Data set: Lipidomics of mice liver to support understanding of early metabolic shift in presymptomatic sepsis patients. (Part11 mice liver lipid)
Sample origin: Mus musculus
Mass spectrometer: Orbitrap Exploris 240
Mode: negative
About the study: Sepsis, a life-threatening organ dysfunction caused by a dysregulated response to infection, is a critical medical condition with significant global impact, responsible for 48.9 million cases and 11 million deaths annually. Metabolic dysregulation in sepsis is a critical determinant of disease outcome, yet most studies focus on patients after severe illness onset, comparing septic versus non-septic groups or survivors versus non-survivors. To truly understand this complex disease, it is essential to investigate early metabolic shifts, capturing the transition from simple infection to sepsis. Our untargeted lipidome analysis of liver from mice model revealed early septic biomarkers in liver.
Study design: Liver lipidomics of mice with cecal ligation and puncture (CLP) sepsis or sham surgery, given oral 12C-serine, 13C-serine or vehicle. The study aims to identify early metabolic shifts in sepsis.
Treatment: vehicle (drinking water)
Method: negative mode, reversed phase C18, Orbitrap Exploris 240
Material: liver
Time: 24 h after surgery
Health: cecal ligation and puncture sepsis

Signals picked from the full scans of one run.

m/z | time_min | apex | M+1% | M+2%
778.356 | 13.25 | 2.1e5 | - | -
829.471 | 13.25 | 1.5e5 | - | -
697.500 | 13.25 | 1.5e5 | - | -
823.496 | 13.25 | 1.3e5 | - | -
724.517 | 13.25 | 1.3e5 | - | -
774.518 | 13.25 | 1.1e5 | - | -
492.109 | 13.25 | 1.0e5 | - | -
730.559 | 13.25 | 8.1e4 | - | -
1087.130 | 13.26 | 2.8e5 | 57 | -
1224.181 | 13.26 | 8.2e4 | - | -
494.245 | 13.27 | 2.4e5 | 27 | -
911.646 | 13.27 | 1.2e5 | 68 | -
221.842 | 13.27 | 1.0e5 | - | -
271.007 | 13.27 | 9.4e4 | - | -
504.135 | 13.27 | 7.8e4 | - | -
930.544 | 13.27 | 7.8e4 | - | -
299.002 | 13.28 | 4.2e5 | 8 | -
862.557 | 13.28 | 2.1e5 | 45 | -
1161.217 | 13.28 | 1.9e5 | 97 | 88
820.585 | 13.28 | 1.7e5 | 61 | -
252.997 | 13.28 | 1.6e5 | - | -
885.631 | 13.28 | 1.5e5 | 62 | -
1062.139 | 13.28 | 9.9e4 | - | -
1080.189 | 13.29 | 4.7e5 | 103 | 60
1024.178 | 13.29 | 9.1e4 | - | -
535.288 | 13.29 | 8.7e4 | - | -
924.529 | 13.29 | 8.7e4 | - | -
953.619 | 13.29 | 7.6e4 | - | -
1001.171 | 13.30 | 4.2e5 | 79 | 97
607.328 | 13.30 | 3.4e5 | - | -
1030.187 | 13.30 | 2.1e5 | 62 | 32
857.674 | 13.30 | 1.1e5 | - | -
852.656 | 13.30 | 9.4e4 | - | -
219.845 | 13.31 | 1.5e5 | - | -
1213.156 | 13.31 | 8.8e4 | - | -
502.137 | 13.33 | 1.1e5 | - | -
688.588 | 13.34 | 8.5e4 | - | -
232.915 | 13.36 | 1.5e5 | - | -
565.281 | 13.36 | 1.3e5 | - | -
228.960 | 13.36 | 9.0e4 | - | -
677.545 | 13.36 | 8.5e4 | - | -
602.528 | 13.37 | 3.3e5 | 53 | 36
341.049 | 13.37 | 2.7e5 | - | -
609.558 | 13.37 | 2.3e5 | 53 | -
629.547 | 13.37 | 1.5e5 | 63 | -
599.528 | 13.37 | 1.3e5 | 40 | -
706.820 | 13.37 | 1.1e5 | - | -
626.547 | 13.37 | 1.0e5 | - | -
638.834 | 13.37 | 1.0e5 | - | -
680.544 | 13.38 | 1.9e5 | - | -
1291.168 | 13.38 | 1.9e5 | 66 | 54
608.331 | 13.38 | 1.6e5 | - | -
1174.195 | 13.38 | 1.3e5 | - | -
625.534 | 13.38 | 1.3e5 | - | -
1238.165 | 13.38 | 1.0e5 | 65 | 74
634.822 | 13.38 | 8.6e4 | - | -
640.839 | 13.38 | 7.9e4 | - | -
1084.147 | 13.39 | 2.1e5 | - | -
300.902 | 13.39 | 1.6e5 | - | -
362.940 | 13.39 | 9.8e4 | - | -
1118.209 | 13.40 | 4.9e5 | 66 | -
1063.137 | 13.40 | 4.2e5 | 88 | 57
1085.135 | 13.40 | 3.9e5 | 93 | -
778.575 | 13.40 | 3.9e5 | 62 | -
1231.202 | 13.40 | 3.8e5 | 75 | 55
1088.155 | 13.40 | 3.7e5 | 93 | 100
1151.188 | 13.40 | 2.4e5 | - | -
1179.188 | 13.40 | 2.3e5 | 80 | 54
936.111 | 13.40 | 2.0e5 | 86 | 46
935.111 | 13.40 | 2.0e5 | - | -
846.622 | 13.40 | 1.7e5 | - | -
1289.170 | 13.40 | 1.3e5 | - | -
207.837 | 13.40 | 1.3e5 | - | -
953.124 | 13.40 | 1.0e5 | - | -
846.563 | 13.40 | 8.7e4 | - | -
225.897 | 13.40 | 8.5e4 | - | -
828.589 | 13.40 | 8.0e4 | - | -
1061.138 | 13.41 | 3.5e5 | 101 | -
870.562 | 13.41 | 1.3e5 | - | -
430.860 | 13.41 | 9.5e4 | - | -
1211.155 | 13.41 | 8.3e4 | - | -
1094.151 | 13.41 | 8.3e4 | - | -
1019.222 | 13.42 | 2.6e5 | - | -
261.892 | 13.42 | 8.0e4 | - | -
743.138 | 13.42 | 7.6e4 | - | -
204.974 | 13.44 | 8.7e4 | - | -
692.340 | 13.47 | 2.4e5 | - | -
614.528 | 13.48 | 2.5e5 | 56 | -
566.835 | 13.48 | 1.0e5 | - | -
624.557 | 13.49 | 4.3e5 | 51 | -
879.143 | 13.49 | 4.2e5 | 37 | -
894.156 | 13.49 | 2.8e5 | 83 | -
1037.195 | 13.49 | 2.2e5 | 81 | 59
1101.088 | 13.49 | 2.0e5 | 96 | 75
582.880 | 13.49 | 1.8e5 | - | -
436.877 | 13.49 | 1.6e5 | - | -
641.547 | 13.49 | 1.5e5 | 53 | -
294.953 | 13.49 | 1.3e5 | - | -
1125.180 | 13.49 | 1.3e5 | 100 | 90
1100.090 | 13.49 | 1.2e5 | - | -
692.543 | 13.49 | 1.2e5 | - | -
395.908 | 13.49 | 9.8e4 | - | -
1110.118 | 13.49 | 9.3e4 | - | -
1101.173 | 13.49 | 8.3e4 | - | -
971.189 | 13.50 | 3.6e5 | - | -
893.155 | 13.50 | 2.9e5 | - | -
238.932 | 13.50 | 1.3e5 | - | -
259.934 | 13.50 | 1.2e5 | - | -
524.850 | 13.50 | 8.6e4 | - | -
650.867 | 13.50 | 7.5e4 | - | -
1239.170 | 13.52 | 9.0e4 | - | -
816.178 | 13.53 | 4.1e5 | 68 | 43
905.228 | 13.53 | 4.0e5 | 74 | 68
964.211 | 13.53 | 2.7e5 | - | -
306.919 | 13.53 | 1.5e5 | - | -
594.122 | 13.53 | 1.4e5 | 52 | -
833.189 | 13.53 | 9.5e4 | - | -
746.138 | 13.53 | 8.5e4 | - | -
212.911 | 13.54 | 1.1e5 | - | -
572.851 | 13.54 | 8.5e4 | - | -
757.543 | 13.54 | 7.5e4 | - | -
368.889 | 13.55 | 2.1e5 | - | -
814.641 | 13.55 | 1.3e5 | - | -
728.560 | 13.55 | 1.2e5 | 52 | -
452.922 | 13.55 | 1.1e5 | - | -
712.838 | 13.55 | 8.5e4 | - | -
1215.153 | 13.55 | 8.1e4 | - | -
1083.182 | 13.56 | 4.8e5 | - | -
1118.143 | 13.56 | 1.6e5 | - | -
504.864 | 13.56 | 1.4e5 | - | -
1130.173 | 13.56 | 1.2e5 | - | -
893.156 | 13.57 | 4.0e5 | 69 | 59
1232.203 | 13.57 | 2.8e5 | - | -
1151.188 | 13.57 | 2.7e5 | - | -
1234.198 | 13.57 | 1.2e5 | - | -
807.100 | 13.57 | 1.0e5 | - | -
1153.188 | 13.59 | 2.6e5 | 94 | 65
203.074 | 13.59 | 2.5e5 | - | -
1061.637 | 13.60 | 4.6e5 | 61 | -
1295.238 | 13.60 | 3.9e5 | 58 | -
874.665 | 13.60 | 3.6e5 | 75 | -
201.071 | 13.60 | 3.5e5 | - | -
983.618 | 13.60 | 3.3e5 | - | -
1129.623 | 13.60 | 2.4e5 | 51 | -
909.637 | 13.60 | 2.4e5 | 38 | -
1253.149 | 13.60 | 2.3e5 | - | -
1009.623 | 13.60 | 2.2e5 | 72 | -
1052.610 | 13.60 | 1.8e5 | - | -
1252.149 | 13.60 | 1.6e5 | - | -
1204.279 | 13.60 | 1.5e5 | - | -
1218.255 | 13.60 | 1.3e5 | 98 | -
1186.266 | 13.60 | 1.3e5 | - | -
1187.584 | 13.60 | 1.2e5 | - | -
942.648 | 13.61 | 2.7e5 | - | -
941.636 | 13.61 | 2.2e5 | - | -
1187.748 | 13.61 | 1.9e5 | - | -
1188.267 | 13.61 | 1.9e5 | - | -
227.495 | 13.61 | 1.7e5 | - | -
1051.603 | 13.61 | 1.3e5 | - | -
1119.597 | 13.61 | 1.0e5 | - | -
1262.179 | 13.62 | 4.8e5 | 120 | -
889.618 | 13.62 | 3.4e5 | 59 | -
1254.147 | 13.62 | 3.3e5 | 68 | 55
1085.128 | 13.62 | 3.1e5 | 92 | 79
1123.606 | 13.62 | 2.8e5 | 85 | -
1285.283 | 13.62 | 2.2e5 | 88 | 109
1301.169 | 13.62 | 1.8e5 | - | -
1303.168 | 13.62 | 1.7e5 | - | -
971.654 | 13.62 | 1.6e5 | - | -
1045.593 | 13.62 | 1.6e5 | - | -
973.647 | 13.62 | 1.5e5 | - | -
1324.192 | 13.62 | 1.3e5 | - | -
1289.270 | 13.62 | 1.3e5 | 110 | -
1077.608 | 13.62 | 1.3e5 | - | -
1192.595 | 13.62 | 1.1e5 | - | -
1071.167 | 13.62 | 1.0e5 | - | -
1175.182 | 13.63 | 4.4e5 | - | -
1272.207 | 13.63 | 4.2e5 | - | -
1035.622 | 13.63 | 3.3e5 | 53 | -
1293.238 | 13.63 | 2.7e5 | 115 | -
593.122 | 13.63 | 2.6e5 | 39 | -
1097.592 | 13.63 | 1.6e5 | - | -
1290.171 | 13.63 | 1.6e5 | - | -
1103.609 | 13.63 | 1.4e5 | - | -
989.640 | 13.63 | 1.2e5 | - | -
961.617 | 13.64 | 4.6e5 | 67 | -
1029.604 | 13.64 | 3.3e5 | 71 | -
984.620 | 13.64 | 2.2e5 | 70 | -
883.621 | 13.64 | 2.0e5 | - | -
862.185 | 13.64 | 1.9e5 | - | -
1155.186 | 13.64 | 1.9e5 | 49 | -
907.227 | 13.64 | 1.8e5 | - | -
905.227 | 13.64 | 1.8e5 | - | -
1233.198 | 13.64 | 1.8e5 | - | -
1099.194 | 13.64 | 1.7e5 | - | -
906.230 | 13.64 | 1.7e5 | - | -
861.184 | 13.64 | 1.7e5 | - | -
1097.201 | 13.64 | 1.5e5 | 101 | -
1165.579 | 13.64 | 1.4e5 | - | -
1101.184 | 13.64 | 1.3e5 | 54 | -
977.599 | 13.64 | 1.2e5 | - | -
973.586 | 13.64 | 9.3e4 | - | -
959.603 | 13.64 | 9.0e4 | - | -
1229.206 | 13.65 | 4.1e5 | 97 | -
1152.189 | 13.65 | 2.3e5 | - | -
860.638 | 13.65 | 1.7e5 | 68 | -
944.205 | 13.65 | 1.5e5 | - | -
729.473 | 13.66 | 3.7e5 | 55 | -
657.512 | 13.66 | 3.0e5 | 36 | -
725.500 | 13.66 | 1.6e5 | - | -
565.281 | 13.66 | 8.9e4 | - | -
346.018 | 13.67 | 2.6e5 | - | -
1159.238 | 13.67 | 1.8e5 | 111 | -
608.331 | 13.67 | 1.1e5 | - | -
1227.222 | 13.67 | 9.5e4 | 116 | -
1161.230 | 13.68 | 2.5e5 | 83 | -
252.997 | 13.68 | 1.3e5 | - | -
1278.101 | 13.69 | 3.2e5 | 103 | 68
682.531 | 13.71 | 2.5e5 | - | -
1277.101 | 13.71 | 2.3e5 | - | -
673.499 | 13.71 | 1.4e5 | 48 | 43
754.357 | 13.71 | 1.4e5 | 42 | 95
750.518 | 13.71 | 1.3e5 | - | -
700.517 | 13.71 | 1.0e5 | - | -
805.468 | 13.71 | 9.3e4 | 50 | -
780.591 | 13.71 | 7.7e4 | 47 | -
764.385 | 13.72 | 1.5e5 | 37 | 51
799.496 | 13.72 | 1.1e5 | 41 | -
248.900 | 13.72 | 9.3e4 | - | -
570.846 | 13.72 | 7.6e4 | - | -
733.543 | 13.73 | 1.3e5 | 45 | -
1065.222 | 13.73 | 1.2e5 | 67 | 70
207.976 | 13.73 | 9.2e4 | - | -
271.007 | 13.73 | 9.0e4 | - | -
1205.061 | 13.74 | 8.0e4 | 113 | -
421.226 | 13.75 | 1.4e5 | 20 | -
430.860 | 13.75 | 8.1e4 | - | -
638.834 | 13.75 | 8.1e4 | - | -
777.531 | 13.76 | 3.5e5 | 43 | -
508.876 | 13.76 | 2.2e5 | - | -
861.183 | 13.76 | 1.2e5 | 68 | 66
831.487 | 13.76 | 1.2e5 | 49 | -
294.885 | 13.76 | 9.2e4 | - | -
776.533 | 13.76 | 7.6e4 | - | -
941.205 | 13.77 | 4.3e5 | 80 | 109
446.906 | 13.77 | 2.9e5 | - | -
968.226 | 13.77 | 2.5e5 | 73 | 94
708.545 | 13.77 | 2.2e5 | - | -
655.508 | 13.77 | 1.7e5 | 46 | -
521.083 | 13.77 | 1.3e5 | - | -
1146.096 | 13.77 | 1.2e5 | - | -
424.911 | 13.77 | 1.0e5 | - | -
715.572 | 13.77 | 9.5e4 | - | -
1429.117 | 13.77 | 8.5e4 | 62 | 54
877.125 | 13.77 | 8.2e4 | 88 | 80
634.822 | 13.77 | 7.9e4 | - | -
356.923 | 13.77 | 7.4e4 | - | -
530.867 | 13.77 | 7.4e4 | - | -
644.851 | 13.78 | 1.7e5 | - | -
699.515 | 13.78 | 1.5e5 | - | -
825.512 | 13.78 | 1.2e5 | 57 | -
790.401 | 13.78 | 1.2e5 | 64 | 91
1265.141 | 13.78 | 1.1e5 | 66 | -
726.533 | 13.78 | 1.1e5 | 50 | -
712.838 | 13.78 | 1.1e5 | - | -
1263.141 | 13.78 | 9.4e4 | - | -
706.821 | 13.78 | 8.8e4 | - | -
978.231 | 13.78 | 8.7e4 | 59 | -
1255.111 | 13.78 | 8.3e4 | - | -
964.212 | 13.78 | 8.2e4 | - | -
498.847 | 13.78 | 7.8e4 | - | -
949.163 | 13.79 | 2.2e5 | 96 | 82
1039.215 | 13.79 | 1.6e5 | 75 | 80
780.372 | 13.79 | 1.5e5 | 42 | 94
300.902 | 13.79 | 1.5e5 | - | -
219.845 | 13.80 | 1.1e5 | - | -
1156.196 | 13.80 | 1.0e5 | - | -
212.911 | 13.80 | 1.0e5 | - | -
772.586 | 13.81 | 2.6e5 | 48 | -
778.568 | 13.81 | 8.8e4 | - | -
651.550 | 13.83 | 3.0e5 | 38 | -
677.567 | 13.83 | 2.5e5 | 45 | -
752.550 | 13.83 | 1.1e5 | 74 | -
844.643 | 13.84 | 4.2e5 | 49 | 39
1236.145 | 13.84 | 4.2e5 | 107 | 68
1055.245 | 13.84 | 4.1e5 | - | -
875.144 | 13.84 | 3.4e5 | 86 | 63
1092.222 | 13.84 | 2.1e5 | 106 | -
1091.222 | 13.84 | 1.8e5 | - | -
1095.219 | 13.84 | 1.6e5 | 48 | -
1147.093 | 13.84 | 1.4e5 | 66 | 44
871.660 | 13.84 | 1.1e5 | 46 | -
1173.227 | 13.84 | 1.0e5 | - | -
990.649 | 13.84 | 9.5e4 | - | -
1379.110 | 13.84 | 8.7e4 | 135 | -
567.088 | 13.84 | 7.4e4 | 50 | -
1057.244 | 13.85 | 4.5e5 | 55 | 32
1235.144 | 13.85 | 3.4e5 | - | -
922.659 | 13.85 | 2.4e5 | 63 | -
527.447 | 13.85 | 2.1e5 | 36 | -
927.677 | 13.85 | 1.6e5 | 59 | 23
1145.095 | 13.85 | 1.2e5 | - | -
708.538 | 13.85 | 9.7e4 | - | -
1248.221 | 13.85 | 9.2e4 | 92 | 84
461.116 | 13.85 | 7.8e4 | - | -
896.644 | 13.86 | 3.4e5 | 57 | 17
735.558 | 13.86 | 2.3e5 | 45 | -
833.674 | 13.86 | 2.2e5 | 52 | 21
1264.140 | 13.86 | 1.3e5 | - | -
803.546 | 13.86 | 1.2e5 | - | -
1267.228 | 13.86 | 1.0e5 | - | -
807.520 | 13.87 | 1.1e5 | 65 | -
964.631 | 13.87 | 9.8e4 | 64 | -
703.581 | 13.89 | 4.5e5 | 55 | -
804.583 | 13.89 | 1.7e5 | - | -
1169.237 | 13.91 | 3.4e5 | - | -
576.864 | 13.91 | 2.1e5 | - | -
1292.274 | 13.91 | 1.6e5 | - | -
566.835 | 13.91 | 1.1e5 | - | -
1352.173 | 13.91 | 1.1e5 | - | -
598.854 | 13.91 | 8.7e4 | - | -
1385.258 | 13.91 | 8.6e4 | 117 | -
1093.221 | 13.92 | 4.7e5 | - | -
1337.196 | 13.92 | 4.3e5 | 103 | 108
240.059 | 13.92 | 3.7e5 | - | -
1091.221 | 13.92 | 3.6e5 | 97 | -
875.144 | 13.92 | 2.6e5 | - | -
876.143 | 13.92 | 2.4e5 | - | -
877.144 | 13.92 | 2.3e5 | 62 | -
1346.220 | 13.92 | 2.2e5 | 106 | 83
871.691 | 13.92 | 1.6e5 | 49 | -
953.233 | 13.92 | 1.6e5 | - | -
952.233 | 13.92 | 1.4e5 | - | -
1039.231 | 13.92 | 9.7e4 | - | -
1291.274 | 13.92 | 9.4e4 | - | -
327.921 | 13.92 | 9.2e4 | - | -
492.898 | 13.92 | 9.2e4 | - | -
227.495 | 13.92 | 8.8e4 | - | -
708.826 | 13.92 | 8.6e4 | - | -
402.885 | 13.92 | 7.9e4 | - | -
384.875 | 13.92 | 7.7e4 | - | -
225.025 | 13.94 | 4.8e5 | - | -
1274.307 | 13.94 | 4.3e5 | 104 | 79
567.088 | 13.94 | 3.7e5 | 55 | 31
203.087 | 13.94 | 3.6e5 | - | -
387.097 | 13.94 | 3.5e5 | 30 | -
1273.305 | 13.94 | 3.3e5 | - | -
1336.196 | 13.94 | 3.0e5 | - | -
1361.290 | 13.94 | 2.7e5 | 81 | 64
241.057 | 13.94 | 2.7e5 | - | -
1095.220 | 13.94 | 2.7e5 | 64 | 89
1260.287 | 13.94 | 2.7e5 | 97 | -
1367.258 | 13.94 | 2.3e5 | 111 | -
1049.636 | 13.94 | 2.0e5 | - | -
1151.189 | 13.94 | 2.0e5 | 91 | -
203.074 | 13.94 | 1.9e5 | - | -
1360.300 | 13.94 | 1.7e5 | - | -
201.071 | 13.94 | 1.7e5 | - | -
1173.233 | 13.94 | 1.6e5 | - | -
1376.187 | 13.94 | 1.5e5 | 56 | -
1111.607 | 13.94 | 1.2e5 | - | -
1359.300 | 13.94 | 1.2e5 | - | -
1043.619 | 13.94 | 1.2e5 | - | -
1388.174 | 13.94 | 1.1e5 | 65 | -
951.235 | 13.94 | 1.1e5 | - | -
862.665 | 13.94 | 1.1e5 | - | -
930.650 | 13.94 | 9.8e4 | - | -
1374.181 | 13.94 | 9.7e4 | 81 | -
394.892 | 13.94 | 9.3e4 | - | -
1182.203 | 13.94 | 9.2e4 | - | -
981.650 | 13.95 | 3.5e5 | 77 | 24
1326.168 | 13.95 | 3.1e5 | 103 | -
1153.188 | 13.95 | 2.5e5 | 74 | 67
835.645 | 13.95 | 2.5e5 | 50 | 35
903.633 | 13.95 | 1.8e5 | - | -
1229.204 | 13.95 | 1.7e5 | - | -
975.633 | 13.95 | 1.6e5 | - | -
521.083 | 13.95 | 1.4e5 | - | -
1232.202 | 13.95 | 1.3e5 | 85 | -
462.879 | 13.95 | 1.1e5 | - | -
971.621 | 13.95 | 9.3e4 | - | -
1293.274 | 13.95 | 8.4e4 | - | -
1117.625 | 13.95 | 7.9e4 | - | -
1203.175 | 13.96 | 1.6e5 | 109 | -
1179.182 | 13.96 | 1.3e5 | - | -
1351.173 | 13.96 | 1.1e5 | - | -
1202.196 | 13.98 | 8.8e4 | - | -
1192.162 | 13.98 | 8.5e4 | 108 | -
1235.255 | 13.98 | 7.9e4 | - | -
1281.098 | 13.98 | 7.9e4 | - | -
1194.160 | 13.99 | 1.5e5 | 81 | 65
1277.102 | 13.99 | 1.0e5 | - | -
259.934 | 14.01 | 1.1e5 | - | -
1157.169 | 14.02 | 2.9e5 | 107 | 106
507.121 | 14.02 | 1.3e5 | 46 | 33
1319.146 | 14.02 | 9.7e4 | 87 | 94
1180.180 | 14.02 | 8.0e4 | - | -
1085.128 | 14.03 | 4.5e5 | 93 | 97
1169.237 | 14.03 | 4.3e5 | 96 | 93
1091.221 | 14.03 | 3.1e5 | 98 | -
